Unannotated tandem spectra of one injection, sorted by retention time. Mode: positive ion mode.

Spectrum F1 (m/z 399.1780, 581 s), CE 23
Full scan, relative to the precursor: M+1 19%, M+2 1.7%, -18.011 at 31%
mz,intensity
399.1776,999
381.3551,8
380.3523,12
134.1175,18
116.1068,11

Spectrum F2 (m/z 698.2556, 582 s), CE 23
mz,intensity
679.6779,189
551.9535,73
537.4865,877
510.4644,72
509.4558,999
509.4121,141
487.5053,75
481.4249,205
453.3948,190
425.3626,280
397.3315,643
369.1216,130
315.8063,96
284.8432,97
239.0956,178
221.0844,149
184.1729,71
167.0558,87
109.0620,68
102.1277,470

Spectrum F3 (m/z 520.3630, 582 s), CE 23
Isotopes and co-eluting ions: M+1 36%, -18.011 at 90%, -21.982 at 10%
mz,intensity
442.7303,999
104.9450,886
94.0328,745
68.0049,850

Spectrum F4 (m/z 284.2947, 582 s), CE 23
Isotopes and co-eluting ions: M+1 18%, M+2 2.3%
mz,intensity
284.2946,999

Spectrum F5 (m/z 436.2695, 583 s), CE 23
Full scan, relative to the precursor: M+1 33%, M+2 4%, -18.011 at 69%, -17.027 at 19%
mz,intensity
236.1859,933
173.0354,866
169.0389,887
146.0776,912
109.8732,891
106.1211,999
86.8654,937

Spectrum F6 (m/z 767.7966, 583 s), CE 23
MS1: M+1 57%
mz,intensity
722.1860,75
583.5551,135
582.5497,689
378.9298,70
185.0774,123
184.0733,999
102.1277,87

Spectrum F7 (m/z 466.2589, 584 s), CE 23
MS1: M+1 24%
mz,intensity
381.9336,805
260.4426,999
91.6815,890
87.3247,759
84.0063,817
79.7337,925
59.3313,878

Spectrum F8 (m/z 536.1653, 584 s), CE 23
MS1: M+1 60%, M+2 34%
mz,intensity
532.0115,250
503.1068,401
415.0374,629
299.0617,999
281.0511,432
264.2660,260
184.7744,266
183.1687,248
149.0443,264
64.8906,233

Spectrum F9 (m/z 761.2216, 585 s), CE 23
mz,intensity
505.1086,36
463.3789,50
431.0879,33
417.0350,35
356.0708,37
299.0621,48
185.0771,39
184.0733,999

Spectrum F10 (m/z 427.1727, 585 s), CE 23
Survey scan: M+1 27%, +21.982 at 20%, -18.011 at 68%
mz,intensity
427.1726,999
410.3226,37
198.0660,27
164.8505,28
102.0893,33
73.8868,30
73.0824,31

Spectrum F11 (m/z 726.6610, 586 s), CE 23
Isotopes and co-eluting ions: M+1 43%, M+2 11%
mz,intensity
726.6559,559
687.0562,128
417.0777,120
363.2907,205
349.2721,153
184.0742,124
162.9443,129
156.1911,133
144.0204,115
133.0080,128
102.1276,999
79.0855,140

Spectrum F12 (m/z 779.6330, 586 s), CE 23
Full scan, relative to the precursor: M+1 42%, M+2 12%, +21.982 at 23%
mz,intensity
779.6306,243
184.0733,999

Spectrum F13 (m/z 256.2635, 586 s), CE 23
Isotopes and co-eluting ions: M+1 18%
mz,intensity
256.2632,999

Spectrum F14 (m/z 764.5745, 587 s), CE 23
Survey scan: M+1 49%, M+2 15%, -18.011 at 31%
mz,intensity
663.4540,271
640.2463,36
607.3912,181
579.5292,51
511.5331,40
278.8921,36
184.0732,487
102.1277,999
82.0684,39

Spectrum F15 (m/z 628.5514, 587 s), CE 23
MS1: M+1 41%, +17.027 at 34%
mz,intensity
485.1127,999
393.3603,948
390.9032,902
300.3153,812

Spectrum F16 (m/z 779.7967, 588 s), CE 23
mz,intensity
185.0770,44
184.0733,999

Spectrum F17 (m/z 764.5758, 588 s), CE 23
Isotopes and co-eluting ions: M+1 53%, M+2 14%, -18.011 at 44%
mz,intensity
184.0732,999
102.1277,125

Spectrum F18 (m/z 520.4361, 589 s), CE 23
mz,intensity
294.3453,955
235.8909,992
209.1638,999

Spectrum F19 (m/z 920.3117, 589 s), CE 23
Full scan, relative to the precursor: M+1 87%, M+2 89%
mz,intensity
476.3718,63
395.0494,76
369.1223,738
355.0716,112
313.1144,189
299.0615,413
295.1031,999
281.0516,120
258.8746,65
248.8926,65
239.0950,899
225.0429,422
221.0844,872
184.0736,106
167.0555,100
149.0452,192
102.0987,67

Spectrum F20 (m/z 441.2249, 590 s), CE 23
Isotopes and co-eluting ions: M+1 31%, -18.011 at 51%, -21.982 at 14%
mz,intensity
441.2244,999
425.9233,9
351.9398,8
227.2263,9
217.8596,10
199.1820,8
126.1133,8

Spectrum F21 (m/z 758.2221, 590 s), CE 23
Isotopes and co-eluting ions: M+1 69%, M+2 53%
mz,intensity
758.2220,79
694.9501,39
687.9422,40
504.1056,37
503.1077,614
497.9594,36
429.0887,578
415.0368,498
369.1244,45
365.3899,41
359.0288,316
355.0702,362
341.0188,128
327.7383,38
299.0618,999
295.1035,104
281.0509,406
239.0943,200
225.0434,150
221.0847,106
184.0735,550
167.0554,88
156.1449,37
149.0452,74
102.1278,45
88.9819,36

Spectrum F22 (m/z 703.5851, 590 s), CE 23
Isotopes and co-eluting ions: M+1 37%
mz,intensity
703.5840,999
273.3038,7
184.0733,19
171.8026,7
96.0308,7

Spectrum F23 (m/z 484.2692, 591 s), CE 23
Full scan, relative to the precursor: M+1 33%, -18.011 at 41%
mz,intensity
484.2745,999
467.3559,195
430.4562,95
423.8965,109
408.3943,107
399.1782,201
397.3047,101
343.2929,109
332.3232,95
177.0287,107
133.0858,121
116.9906,92
89.0599,126
75.0370,89

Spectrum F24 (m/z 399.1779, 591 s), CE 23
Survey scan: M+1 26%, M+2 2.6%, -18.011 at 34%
mz,intensity
399.1778,999
381.3553,12
380.3526,6
134.1174,20
116.1069,18

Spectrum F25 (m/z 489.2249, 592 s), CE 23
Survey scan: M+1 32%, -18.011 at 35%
mz,intensity
489.2254,999
438.8077,14
433.2512,24
418.9957,16
400.9876,22
377.1891,28
235.9246,16
202.0657,25
84.0418,13

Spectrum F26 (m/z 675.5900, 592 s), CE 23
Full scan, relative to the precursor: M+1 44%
mz,intensity
675.5941,999
392.8465,5

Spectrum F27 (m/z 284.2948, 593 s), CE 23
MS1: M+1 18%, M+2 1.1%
mz,intensity
284.2947,999

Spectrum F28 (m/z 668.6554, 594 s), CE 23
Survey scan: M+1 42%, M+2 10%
mz,intensity
644.5898,999
639.1414,371
412.2712,355
308.8283,339
147.1811,301

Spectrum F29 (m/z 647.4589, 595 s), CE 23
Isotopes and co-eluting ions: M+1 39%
mz,intensity
647.4585,999
441.2913,11

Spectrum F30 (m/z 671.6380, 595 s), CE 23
mz,intensity
657.6015,768
551.5565,458
510.4602,842
503.3043,354
482.4290,999
454.3945,392
256.2778,396
187.1662,326
174.1703,331
102.1279,669

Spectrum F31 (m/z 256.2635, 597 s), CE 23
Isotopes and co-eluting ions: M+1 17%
mz,intensity
256.2632,999
256.1862,7

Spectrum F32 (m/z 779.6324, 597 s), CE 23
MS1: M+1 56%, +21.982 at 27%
mz,intensity
779.6314,226
184.0732,999

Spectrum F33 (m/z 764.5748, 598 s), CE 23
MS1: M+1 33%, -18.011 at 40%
mz,intensity
663.4551,158
607.3907,92
579.5308,51
551.3315,37
423.6608,42
387.2907,52
294.7620,40
186.8761,35
184.0730,411
145.8692,33
115.0277,39
102.1276,999
85.1011,42

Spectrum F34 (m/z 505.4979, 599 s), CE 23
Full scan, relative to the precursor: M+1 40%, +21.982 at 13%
mz,intensity
505.4973,999
435.8184,9
417.0327,9
375.7153,8
313.3083,10
313.1872,10
295.2646,9
221.8193,9
202.0657,15
135.0867,7
134.1314,8
77.0642,8
54.0597,8

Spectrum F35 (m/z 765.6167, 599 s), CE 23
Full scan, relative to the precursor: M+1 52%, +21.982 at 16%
mz,intensity
765.6202,266
664.4568,44
184.0733,999
103.1312,38
102.1276,181

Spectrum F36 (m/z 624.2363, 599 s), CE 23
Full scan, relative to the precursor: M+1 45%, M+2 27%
mz,intensity
583.1312,951
491.0860,923
408.2778,852
259.7367,807
239.0959,999
226.9590,954
215.1362,998
151.8785,860
83.9671,843

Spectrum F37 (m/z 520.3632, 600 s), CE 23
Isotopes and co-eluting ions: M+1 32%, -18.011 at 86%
mz,intensity
358.3694,509
310.7732,513
277.2048,480
202.0891,999
64.9550,504
61.0148,474

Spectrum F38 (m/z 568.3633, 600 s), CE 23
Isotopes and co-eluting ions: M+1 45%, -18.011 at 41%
mz,intensity
437.1273,926
113.8588,999

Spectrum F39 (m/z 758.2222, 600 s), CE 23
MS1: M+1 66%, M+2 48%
mz,intensity
758.2211,82
697.9051,34
503.1071,432
471.0625,35
429.0885,563
415.0367,356
369.1205,37
359.0287,352
355.0699,405
341.0186,48
299.0617,999
299.0416,42
295.1032,58
281.0512,323
239.0947,173
225.0436,84
221.0847,135
202.0889,56
202.0657,47
189.8581,31
184.0732,392
167.0561,69
149.0451,108
120.9878,31

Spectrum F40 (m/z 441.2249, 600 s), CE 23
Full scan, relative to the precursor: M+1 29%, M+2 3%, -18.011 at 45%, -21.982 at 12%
mz,intensity
441.2244,999
193.0884,8
184.2051,8
134.9926,8

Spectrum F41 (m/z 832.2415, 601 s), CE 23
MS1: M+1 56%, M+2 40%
mz,intensity
724.4608,80
429.0895,172
415.0391,133
359.0288,82
355.0699,999
341.0203,66
299.0618,316
281.0513,106
239.0953,206
223.1714,71
221.0845,126
207.9999,71
202.0889,105
184.0733,621
140.8396,59
103.8494,60
102.1277,66

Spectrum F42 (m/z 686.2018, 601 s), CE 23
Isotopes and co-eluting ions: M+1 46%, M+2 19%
mz,intensity
686.1992,126
566.5253,68
432.0831,57
431.0863,999
430.0892,359
429.0889,482
384.3183,59
383.3159,86
361.0262,200
360.0312,87
359.0286,261
357.0662,272
356.0701,193
355.0699,293
341.0170,66
239.0946,120
221.0843,142
202.0889,77
73.0468,45

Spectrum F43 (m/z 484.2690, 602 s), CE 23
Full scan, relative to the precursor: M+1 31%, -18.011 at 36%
mz,intensity
484.2750,999
467.3585,209
436.9742,72
399.1777,164
249.1403,75
133.0859,179
118.8797,77
107.9665,107
97.1072,84
66.0216,91

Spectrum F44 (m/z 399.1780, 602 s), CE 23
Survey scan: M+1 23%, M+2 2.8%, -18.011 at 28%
mz,intensity
399.1777,999
381.3561,12
134.1174,21
116.1070,11

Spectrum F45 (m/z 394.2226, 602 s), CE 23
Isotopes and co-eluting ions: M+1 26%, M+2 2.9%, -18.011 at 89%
mz,intensity
316.7230,999
316.6991,931
300.1853,895
281.2811,822
233.8156,799

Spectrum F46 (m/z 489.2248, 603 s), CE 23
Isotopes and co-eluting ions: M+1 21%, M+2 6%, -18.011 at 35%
mz,intensity
489.2253,999
439.1923,13
433.2520,19
410.7534,13
377.1883,36
254.9430,13
236.2481,13
138.8874,12
104.9995,12
89.0020,11
86.0600,16

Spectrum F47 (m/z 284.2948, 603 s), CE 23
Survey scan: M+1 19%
mz,intensity
284.2946,999

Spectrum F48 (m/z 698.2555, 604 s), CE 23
mz,intensity
616.5543,146
537.4877,796
509.4566,999
481.4228,340
453.3929,252
425.3611,334
397.3304,551
369.1213,346
295.1036,300
261.7918,139
239.0949,254
221.0839,351
219.7597,152
102.1278,746

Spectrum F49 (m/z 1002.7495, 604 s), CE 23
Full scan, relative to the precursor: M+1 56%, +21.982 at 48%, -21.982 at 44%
mz,intensity
774.5410,45
748.5181,46
746.5084,999
703.4666,232
605.4893,40
536.1025,32
463.2220,36
164.0083,70
138.8402,32

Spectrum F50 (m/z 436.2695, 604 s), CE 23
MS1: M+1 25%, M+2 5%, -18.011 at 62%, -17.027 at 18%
mz,intensity
427.2224,999
342.7033,944
272.2463,771
237.9119,831

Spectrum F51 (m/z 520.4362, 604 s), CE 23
mz,intensity
293.7580,952
189.9850,910
165.0407,999
117.0900,841

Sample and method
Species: Homo sapiens
Instrument: Thermo Orbitrap Exploris 240
Material: cultured fibroblast cells
Strain: HFF-hTERT fibroblasts
Treatment: HCMV infection (TB40/E-GFP)
Time: 72 hours post infection
Sample: sample source: Primary human fibroblast cells (HFF); chromatography: Reversed phase; Phenomenex Kinetex C18 (100 x 2.1mm,2.6um)
Data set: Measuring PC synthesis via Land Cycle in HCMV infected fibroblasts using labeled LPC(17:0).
